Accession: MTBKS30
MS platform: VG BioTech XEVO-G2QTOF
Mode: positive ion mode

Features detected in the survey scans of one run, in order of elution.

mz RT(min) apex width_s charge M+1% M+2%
154.086 2.99 2.8e2 4 - - -
316.138 2.99 2.6e2 4 - - -
705.169 2.99 1.7e2 8 - - -
675.209 2.99 1.6e2 14 - - -
387.198 3.00 5.8e2 5 - - -
158.003 3.00 3.8e2 5 - - -
225.146 3.00 3.3e2 3 - - -
931.210 3.00 3.2e2 3 - - -
930.208 3.00 2.6e2 3 - - -
708.262 3.00 2.0e2 5 - - -
745.302 3.00 1.8e2 2 - - -
724.244 3.00 1.6e2 6 - - -
185.118 3.00 1.4e2 6 - - -
177.058 3.01 2.5e2 7 - - -
393.160 3.01 1.8e2 9 - - -
130.008 3.01 1.7e2 2 - - -
499.129 3.01 1.4e2 10 - - -
151.074 3.01 6.9e2 5 - - -
225.150 3.01 6.0e2 5 - - -
158.957 3.01 5.5e2 8 - - -
523.182 3.01 1.7e2 8 - - -
483.200 3.01 1.6e2 7 - - -
139.112 3.01 1.4e2 10 - - -
227.165 3.01 1.3e2 4 - - -
197.081 3.04 6.6e2 6 - - -
760.216 3.04 5.3e2 7 - - -
206.080 3.04 5.1e2 4 - - -
163.060 3.04 3.8e2 5 - - -
523.197 3.04 3.3e2 4 - - -
505.175 3.04 2.6e2 12 - - -
153.089 3.04 2.0e2 15 - - -
259.079 3.06 4.8e2 6 - - -
145.048 3.06 4.5e2 7 - - -
127.039 3.06 3.9e2 6 - - -
443.225 3.06 3.3e2 7 - - -
223.056 3.06 1.3e2 6 - - -
332.206 3.08 6.4e2 6 - - -
133.101 3.08 4.2e2 4 - - -
337.090 3.08 3.8e2 7 - - -
135.078 3.08 1.8e2 12 - - -
